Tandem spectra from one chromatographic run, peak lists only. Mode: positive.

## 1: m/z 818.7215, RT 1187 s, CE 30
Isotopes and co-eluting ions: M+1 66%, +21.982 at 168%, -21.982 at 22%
110.6217 ... 826
184.0731 ... 999
750.0989 ... 906

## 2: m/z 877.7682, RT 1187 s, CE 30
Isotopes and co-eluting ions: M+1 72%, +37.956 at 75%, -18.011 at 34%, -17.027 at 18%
93.0699 ... 468
95.0855 ... 956
97.1015 ... 434
115.0284 ... 386
121.1011 ... 723
135.8272 ... 466
149.1335 ... 413
184.0725 ... 397
226.9626 ... 400
395.8095 ... 483
497.0085 ... 385
563.4995 ... 634
564.5073 ... 999
577.4880 ... 413

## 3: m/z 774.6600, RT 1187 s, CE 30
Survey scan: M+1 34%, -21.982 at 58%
88.1118 ... 650
109.1013 ... 334
125.1527 ... 312
135.1162 ... 428
141.8890 ... 290
184.0735 ... 999
280.7070 ... 293
547.4749 ... 347
646.6190 ... 396

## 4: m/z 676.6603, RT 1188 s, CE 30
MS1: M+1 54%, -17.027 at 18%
81.0695 ... 558
83.0856 ... 483
88.1122 ... 999
95.0857 ... 774
109.1007 ... 584
123.9993 ... 555
184.0731 ... 779
248.7751 ... 425

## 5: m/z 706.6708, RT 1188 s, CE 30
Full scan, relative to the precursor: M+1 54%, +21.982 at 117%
88.1118 ... 999
252.0547 ... 852
355.2358 ... 717
489.7632 ... 909

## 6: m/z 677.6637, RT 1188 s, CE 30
81.0696 ... 608
83.0855 ... 709
85.1014 ... 405
88.1121 ... 654
95.0854 ... 557
97.1009 ... 999
109.1006 ... 408
111.1165 ... 521
148.1241 ... 336
184.0730 ... 339
191.2365 ... 340
222.0009 ... 415
245.2262 ... 496

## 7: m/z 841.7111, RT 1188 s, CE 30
95.0855 ... 812
109.1010 ... 889
121.1021 ... 885
163.8653 ... 524
184.0748 ... 855
570.4607 ... 999
699.6670 ... 559

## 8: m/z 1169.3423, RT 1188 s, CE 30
137.1956 ... 891
151.1379 ... 988
155.4510 ... 986
158.8379 ... 932
247.1217 ... 860
399.5872 ... 999

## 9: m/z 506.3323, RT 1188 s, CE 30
58.2769 ... 113
70.5933 ... 117
88.1118 ... 999
102.1275 ... 187
123.5949 ... 104
147.6577 ... 109

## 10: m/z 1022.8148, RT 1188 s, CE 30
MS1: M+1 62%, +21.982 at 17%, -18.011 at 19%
118.0882 ... 62
166.9933 ... 57
279.3069 ... 57
310.3111 ... 330
369.2485 ... 56
369.3097 ... 64
615.5335 ... 999
615.6483 ... 92
616.5386 ... 75
1009.0537 ... 60

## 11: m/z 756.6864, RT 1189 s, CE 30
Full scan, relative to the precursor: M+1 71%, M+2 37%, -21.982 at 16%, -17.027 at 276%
88.0138 ... 922
168.0730 ... 921
381.4226 ... 912
634.2272 ... 999

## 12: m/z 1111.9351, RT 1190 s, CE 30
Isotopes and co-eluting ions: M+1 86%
310.3105 ... 255
371.3400 ... 236
603.5324 ... 999
660.8707 ... 199

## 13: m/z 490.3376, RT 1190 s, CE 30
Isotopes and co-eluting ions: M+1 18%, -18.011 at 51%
59.0602 ... 128
88.1119 ... 999
102.1279 ... 132
401.0077 ... 107

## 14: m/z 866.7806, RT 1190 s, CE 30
93.0701 ... 725
95.0854 ... 999
184.0744 ... 901
193.0145 ... 552
358.7348 ... 548
425.8916 ... 602
597.1869 ... 530

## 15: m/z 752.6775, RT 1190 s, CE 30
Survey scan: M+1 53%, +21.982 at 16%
88.1120 ... 999
95.0853 ... 596
127.1672 ... 497
152.0010 ... 496
175.9879 ... 463
184.0732 ... 973
232.0190 ... 462
402.1280 ... 507
467.3972 ... 509
505.6706 ... 502

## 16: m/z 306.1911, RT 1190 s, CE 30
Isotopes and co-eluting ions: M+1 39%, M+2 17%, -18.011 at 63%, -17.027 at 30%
79.4099 ... 904
83.2713 ... 963
89.8701 ... 999
150.1222 ... 822

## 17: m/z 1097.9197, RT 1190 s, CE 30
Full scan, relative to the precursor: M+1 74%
176.8814 ... 197
310.3073 ... 258
357.1966 ... 200
503.4737 ... 210
527.3539 ... 187
603.5355 ... 999
924.6899 ... 213

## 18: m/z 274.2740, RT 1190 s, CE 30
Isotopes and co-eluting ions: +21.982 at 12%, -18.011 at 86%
59.0857 ... 102
112.0915 ... 102
112.1432 ... 102
238.1142 ... 103
239.1261 ... 155
274.2739 ... 999

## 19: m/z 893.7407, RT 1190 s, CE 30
109.1014 ... 660
176.2044 ... 700
184.0753 ... 713
346.6558 ... 715
539.3262 ... 673
575.5118 ... 999

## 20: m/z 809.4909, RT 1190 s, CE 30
88.1121 ... 999
102.1278 ... 744
184.0737 ... 529
236.7967 ... 366
750.6754 ... 382

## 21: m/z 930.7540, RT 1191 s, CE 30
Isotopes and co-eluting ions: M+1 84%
109.1010 ... 999
119.0853 ... 677
121.1010 ... 842
131.0852 ... 690
159.1161 ... 649
184.0729 ... 714
617.5481 ... 606
627.4185 ... 792
889.8318 ... 809

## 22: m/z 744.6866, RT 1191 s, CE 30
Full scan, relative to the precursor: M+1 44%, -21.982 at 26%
79.9943 ... 711
97.0152 ... 785
180.0796 ... 749
184.0723 ... 999
205.8244 ... 750
394.0624 ... 715
500.5594 ... 836

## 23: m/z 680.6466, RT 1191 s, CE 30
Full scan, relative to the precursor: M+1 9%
88.1122 ... 999
97.1008 ... 914
102.1282 ... 592
241.1925 ... 533
446.4959 ... 532
472.4167 ... 521
495.2666 ... 908
551.3331 ... 650

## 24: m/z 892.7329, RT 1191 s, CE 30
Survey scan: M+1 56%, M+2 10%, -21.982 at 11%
95.0856 ... 617
107.0853 ... 426
109.1009 ... 470
121.1015 ... 678
123.1169 ... 389
131.0853 ... 499
135.1175 ... 400
145.1010 ... 406
163.1481 ... 425
572.4794 ... 454
573.4748 ... 558
575.5064 ... 486
577.5212 ... 522
589.5222 ... 999

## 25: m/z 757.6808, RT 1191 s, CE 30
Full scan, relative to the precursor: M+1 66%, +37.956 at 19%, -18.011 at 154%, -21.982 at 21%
86.0585 ... 999
185.8271 ... 842
326.3640 ... 803
506.9580 ... 762

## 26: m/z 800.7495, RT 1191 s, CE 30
95.0855 ... 504
102.1275 ... 595
121.1012 ... 331
184.0733 ... 999
262.1461 ... 260
313.9158 ... 318
388.2367 ... 329
535.4730 ... 430
668.0828 ... 302

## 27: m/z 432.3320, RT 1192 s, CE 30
54.6073 ... 131
61.4819 ... 131
62.2722 ... 157
88.1119 ... 999
102.1275 ... 224
165.5701 ... 124
202.6356 ... 126
318.4219 ... 129
355.2827 ... 174

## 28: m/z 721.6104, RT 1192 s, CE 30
88.1120 ... 857
147.0055 ... 274
345.1209 ... 275
376.3274 ... 292
721.6152 ... 999

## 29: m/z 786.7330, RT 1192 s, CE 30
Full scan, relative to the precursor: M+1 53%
88.1120 ... 999
102.1279 ... 760
120.1343 ... 263
184.0747 ... 766
429.8317 ... 270

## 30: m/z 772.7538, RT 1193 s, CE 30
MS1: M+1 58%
88.1121 ... 999
141.4268 ... 136
184.0739 ... 262
479.0640 ... 133

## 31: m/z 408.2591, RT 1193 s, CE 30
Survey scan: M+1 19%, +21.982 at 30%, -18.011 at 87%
56.9069 ... 719
88.1118 ... 999
157.0820 ... 715
195.1225 ... 707
342.9392 ... 723

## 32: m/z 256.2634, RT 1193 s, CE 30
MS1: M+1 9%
56.0365 ... 90
71.9614 ... 93
96.8800 ... 92
256.2632 ... 999

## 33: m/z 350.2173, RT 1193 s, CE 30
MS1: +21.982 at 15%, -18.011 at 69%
65.2048 ... 873
183.5311 ... 765
248.8149 ... 889
298.4279 ... 999

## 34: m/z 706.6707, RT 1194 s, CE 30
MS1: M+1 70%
86.9743 ... 796
114.0359 ... 926
151.1514 ... 883
495.2646 ... 999

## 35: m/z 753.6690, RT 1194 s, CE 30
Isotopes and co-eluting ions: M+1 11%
83.0851 ... 501
88.1121 ... 999
95.0854 ... 709
96.0888 ... 434
184.0743 ... 476
208.2663 ... 412
467.3930 ... 746
468.4052 ... 726
482.7295 ... 495
495.4325 ... 490
523.4651 ... 425

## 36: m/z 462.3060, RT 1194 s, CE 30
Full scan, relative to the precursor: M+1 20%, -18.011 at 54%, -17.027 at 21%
50.2567 ... 139
88.1117 ... 999
102.1275 ... 541
170.5997 ... 163
204.0880 ... 147
220.3615 ... 151

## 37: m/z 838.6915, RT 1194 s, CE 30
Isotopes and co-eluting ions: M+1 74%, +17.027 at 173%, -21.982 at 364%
97.1012 ... 407
119.0858 ... 493
124.0381 ... 364
131.9752 ... 414
184.0751 ... 451
297.2395 ... 430
325.2729 ... 513
547.4774 ... 999

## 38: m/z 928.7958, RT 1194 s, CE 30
105.0695 ... 663
109.1011 ... 846
117.0702 ... 665
119.0859 ... 781
121.1013 ... 664
129.0697 ... 409
131.0856 ... 999
133.1012 ... 543
145.1014 ... 701
159.1171 ... 475
201.1650 ... 643
325.2764 ... 461
609.4869 ... 933
615.5270 ... 670

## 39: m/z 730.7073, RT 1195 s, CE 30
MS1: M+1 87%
88.1122 ... 785
165.1820 ... 590
225.1671 ... 616
339.2926 ... 999

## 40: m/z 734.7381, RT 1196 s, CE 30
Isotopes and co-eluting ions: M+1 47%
88.1120 ... 999
650.0665 ... 42

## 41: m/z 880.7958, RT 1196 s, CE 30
93.0698 ... 440
95.0856 ... 999
105.0699 ... 363
109.1016 ... 353
119.0856 ... 476
121.1011 ... 545
123.1168 ... 344
133.1018 ... 339
147.1169 ... 368
161.1335 ... 547
300.2591 ... 384
560.4794 ... 695
561.4808 ... 679
563.5070 ... 389

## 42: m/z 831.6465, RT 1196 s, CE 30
105.0767 ... 80
131.8281 ... 91
135.1182 ... 93
176.8147 ... 93
184.0739 ... 185
330.3069 ... 92
396.3009 ... 98
737.5423 ... 93
831.6462 ... 999

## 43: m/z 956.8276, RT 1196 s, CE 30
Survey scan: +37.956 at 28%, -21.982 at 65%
100.9168 ... 658
135.1170 ... 775
287.2360 ... 912
502.8172 ... 712
516.2758 ... 658
566.7883 ... 720
617.5516 ... 999

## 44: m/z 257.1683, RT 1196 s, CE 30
111.9222 ... 115
200.0207 ... 139
257.1677 ... 999

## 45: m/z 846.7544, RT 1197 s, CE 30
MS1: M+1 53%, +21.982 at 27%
95.8988 ... 736
184.0734 ... 999
293.6893 ... 649
561.4869 ... 880

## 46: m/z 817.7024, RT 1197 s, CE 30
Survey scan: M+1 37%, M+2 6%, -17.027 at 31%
107.8400 ... 290
184.0742 ... 999
771.3799 ... 404
788.1354 ... 335

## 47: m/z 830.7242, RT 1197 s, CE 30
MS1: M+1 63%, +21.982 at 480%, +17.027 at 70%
110.0020 ... 427
184.0737 ... 999
213.9557 ... 315
245.7615 ... 287

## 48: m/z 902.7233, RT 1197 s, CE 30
95.0854 ... 999
109.1005 ... 829
119.0855 ... 702
132.1284 ... 577
135.1166 ... 813
154.1746 ... 624
159.1177 ... 779
184.0731 ... 668
201.1639 ... 775
351.7865 ... 573
481.2373 ... 571
499.9115 ... 600
603.5040 ... 672
844.9207 ... 545

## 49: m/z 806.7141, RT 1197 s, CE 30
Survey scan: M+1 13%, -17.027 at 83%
184.0736 ... 941
534.4589 ... 460
545.4567 ... 666
559.4711 ... 641
567.4436 ... 604
581.4566 ... 999
635.2850 ... 475

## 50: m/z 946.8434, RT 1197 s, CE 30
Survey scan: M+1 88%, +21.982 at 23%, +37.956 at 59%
219.6564 ... 789
293.2143 ... 999

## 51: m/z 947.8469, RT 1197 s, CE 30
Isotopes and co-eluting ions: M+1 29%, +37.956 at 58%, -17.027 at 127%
304.6694 ... 993
643.4777 ... 999

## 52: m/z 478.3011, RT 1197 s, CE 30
88.1119 ... 999

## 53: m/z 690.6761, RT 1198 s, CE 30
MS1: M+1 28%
73.0343 ... 406
88.1120 ... 869
95.0855 ... 765
97.1013 ... 999
109.1009 ... 780
134.1696 ... 412
184.0735 ... 736
474.0143 ... 439
611.4885 ... 416

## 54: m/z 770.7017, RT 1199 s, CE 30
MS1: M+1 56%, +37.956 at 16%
184.0726 ... 833
338.7520 ... 780
431.7066 ... 883
611.1508 ... 999

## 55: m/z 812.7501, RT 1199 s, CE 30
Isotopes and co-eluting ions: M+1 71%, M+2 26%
88.1120 ... 999
102.1275 ... 43
126.6946 ... 40
184.0733 ... 40

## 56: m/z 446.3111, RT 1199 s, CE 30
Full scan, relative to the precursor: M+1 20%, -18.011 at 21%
74.8046 ... 103
88.1119 ... 999
94.1863 ... 89
102.1278 ... 354

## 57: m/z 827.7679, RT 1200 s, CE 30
95.0857 ... 999
97.1016 ... 450
102.1279 ... 939
109.1010 ... 473
119.0852 ... 402
121.1011 ... 624
135.1171 ... 495
149.1327 ... 352
184.0723 ... 361
531.4428 ... 799
533.4544 ... 509
535.4728 ... 384
556.2704 ... 368
559.4780 ... 593

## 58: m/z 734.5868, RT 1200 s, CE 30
88.1119 ... 999

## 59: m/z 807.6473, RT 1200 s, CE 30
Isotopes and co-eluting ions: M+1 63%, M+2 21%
184.0748 ... 66
250.1892 ... 49
445.4586 ... 47
581.4540 ... 52
610.8939 ... 50
662.5837 ... 50
807.6473 ... 999

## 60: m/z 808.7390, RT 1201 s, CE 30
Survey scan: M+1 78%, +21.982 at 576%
88.1121 ... 999
108.6624 ... 144
255.3569 ... 163

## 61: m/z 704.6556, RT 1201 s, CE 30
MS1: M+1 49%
88.1118 ... 999
89.0161 ... 640
95.0858 ... 988
133.0860 ... 736
269.7797 ... 634

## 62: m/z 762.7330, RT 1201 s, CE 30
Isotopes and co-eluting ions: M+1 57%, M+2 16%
88.1119 ... 999

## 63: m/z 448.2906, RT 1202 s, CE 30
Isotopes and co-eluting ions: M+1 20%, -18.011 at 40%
79.8842 ... 76
88.1119 ... 999
102.1282 ... 99
225.9021 ... 73

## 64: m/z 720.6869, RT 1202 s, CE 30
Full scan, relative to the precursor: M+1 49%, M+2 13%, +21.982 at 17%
86.2683 ... 766
88.1120 ... 999
93.6395 ... 719
122.5784 ... 602
588.0619 ... 691

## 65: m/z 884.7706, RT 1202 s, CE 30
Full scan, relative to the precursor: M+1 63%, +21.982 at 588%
96.0052 ... 785
184.0743 ... 717
248.2031 ... 617
547.4700 ... 999

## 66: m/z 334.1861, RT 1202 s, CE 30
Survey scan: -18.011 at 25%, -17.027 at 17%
74.0959 ... 999
81.0767 ... 896
87.5258 ... 943
96.7889 ... 836
309.5013 ... 853

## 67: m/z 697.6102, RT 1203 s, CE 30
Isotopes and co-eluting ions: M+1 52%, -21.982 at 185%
88.1118 ... 11
146.8432 ... 9
167.8752 ... 9
184.0732 ... 11
211.9808 ... 10
240.9131 ... 9
660.7075 ... 9
697.6104 ... 999

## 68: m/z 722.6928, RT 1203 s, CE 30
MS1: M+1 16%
88.1120 ... 985
95.1212 ... 758
102.1278 ... 999
295.2891 ... 831
316.0974 ... 833

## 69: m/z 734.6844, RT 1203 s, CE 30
88.1119 ... 999

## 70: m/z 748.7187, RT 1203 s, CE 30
88.1121 ... 110
89.0597 ... 83
102.1273 ... 999
582.8109 ... 76

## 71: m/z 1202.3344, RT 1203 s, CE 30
149.0452 ... 641
221.0843 ... 762
225.0435 ... 409
239.0952 ... 686
281.0513 ... 694
285.0120 ... 214
299.0630 ... 999
341.0169 ... 382
355.0704 ... 746
356.0721 ... 236
359.0280 ... 713
360.0259 ... 253
429.0870 ... 190
542.2936 ... 212

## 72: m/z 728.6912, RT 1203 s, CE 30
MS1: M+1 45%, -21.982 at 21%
80.9520 ... 530
88.1115 ... 551
95.0858 ... 662
191.7771 ... 484
191.8003 ... 607
221.9240 ... 505
223.8143 ... 524
305.2472 ... 659
310.3105 ... 999

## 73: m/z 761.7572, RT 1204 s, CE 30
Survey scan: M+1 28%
88.1119 ... 999
89.1154 ... 43

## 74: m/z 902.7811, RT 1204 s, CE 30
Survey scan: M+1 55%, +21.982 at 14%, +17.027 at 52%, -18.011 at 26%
95.0855 ... 941
109.1015 ... 523
184.0739 ... 658
275.0730 ... 367
589.5184 ... 919
617.5151 ... 999

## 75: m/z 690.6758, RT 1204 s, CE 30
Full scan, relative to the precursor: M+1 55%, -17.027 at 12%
81.0698 ... 781
83.0858 ... 373
88.1120 ... 641
95.0855 ... 831
109.1014 ... 999
109.9226 ... 324
119.0860 ... 297
184.0732 ... 451
245.2265 ... 498
263.2384 ... 693

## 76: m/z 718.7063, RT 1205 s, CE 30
81.0697 ... 520
83.0857 ... 999
85.1011 ... 383
88.1118 ... 533
95.0856 ... 440
97.1011 ... 873
109.1013 ... 436
133.0865 ... 438
302.7653 ... 340
307.2632 ... 534
335.7647 ... 341

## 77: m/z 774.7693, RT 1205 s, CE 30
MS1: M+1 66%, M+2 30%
88.1119 ... 677
93.1210 ... 279
102.1277 ... 999
146.8887 ... 384
184.0732 ... 986

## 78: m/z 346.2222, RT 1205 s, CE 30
88.1119 ... 999
104.9255 ... 193
171.7958 ... 185
202.8368 ... 177
292.7745 ... 188

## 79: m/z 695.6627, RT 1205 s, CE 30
88.1121 ... 999
93.3558 ... 546
155.9264 ... 492

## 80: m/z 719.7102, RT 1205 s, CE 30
83.0853 ... 780
88.1125 ... 494
95.0853 ... 572
97.1013 ... 999
111.1171 ... 655
134.8956 ... 429
175.9270 ... 458
267.7270 ... 405
307.2623 ... 441
476.3623 ... 423

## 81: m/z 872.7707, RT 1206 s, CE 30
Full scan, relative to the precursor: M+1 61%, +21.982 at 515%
96.9660 ... 676
184.0734 ... 713
302.1395 ... 667
405.7350 ... 723
451.3369 ... 663
685.6052 ... 661
731.6879 ... 999

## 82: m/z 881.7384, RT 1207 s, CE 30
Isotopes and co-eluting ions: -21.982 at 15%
364.6701 ... 795
365.0032 ... 943
557.8461 ... 999

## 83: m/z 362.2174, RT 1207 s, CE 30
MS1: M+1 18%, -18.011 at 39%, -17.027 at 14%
88.1120 ... 999
113.0592 ... 384
127.1503 ... 377
151.9782 ... 348

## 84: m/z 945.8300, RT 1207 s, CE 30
105.0703 ... 496
107.0856 ... 718
109.1011 ... 668
119.0855 ... 658
121.1016 ... 514
131.0862 ... 999
133.1013 ... 733
145.1013 ... 482
159.1163 ... 477
175.1496 ... 516
201.1652 ... 787
240.8094 ... 450
624.5073 ... 639
625.5126 ... 544

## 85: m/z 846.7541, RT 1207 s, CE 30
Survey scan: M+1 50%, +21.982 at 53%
184.0739 ... 999
186.2106 ... 653
299.4241 ... 751
321.4157 ... 790

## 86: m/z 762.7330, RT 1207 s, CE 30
88.1121 ... 54
102.1275 ... 999

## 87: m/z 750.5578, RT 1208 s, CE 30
88.1120 ... 999
89.1153 ... 93

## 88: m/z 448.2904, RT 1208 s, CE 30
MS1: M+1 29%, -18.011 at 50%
56.5189 ... 70
61.2639 ... 72
88.1119 ... 999
102.1272 ... 154
108.7181 ... 77
260.3005 ... 74

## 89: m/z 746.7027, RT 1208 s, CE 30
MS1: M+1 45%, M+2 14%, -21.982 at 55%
88.1114 ... 298
89.0597 ... 980
133.0862 ... 999
170.9479 ... 225

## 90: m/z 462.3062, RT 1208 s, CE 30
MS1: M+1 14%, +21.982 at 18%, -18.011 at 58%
59.8988 ... 127
88.1120 ... 999
102.1272 ... 606
287.0839 ... 126

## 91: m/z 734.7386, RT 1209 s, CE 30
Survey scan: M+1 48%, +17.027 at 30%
88.1122 ... 999
114.0813 ... 721
475.1203 ... 593
712.6504 ... 666

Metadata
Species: Caenorhabditis elegans
MS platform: Thermo Orbitrap ID-X Tribrid
Method: positive mode lipidomics, C18
Time: day 1 adult
Medium: NGM plates with OP50, 51 mM NaCl
Material: whole worms (day 1 adults)
Genotype: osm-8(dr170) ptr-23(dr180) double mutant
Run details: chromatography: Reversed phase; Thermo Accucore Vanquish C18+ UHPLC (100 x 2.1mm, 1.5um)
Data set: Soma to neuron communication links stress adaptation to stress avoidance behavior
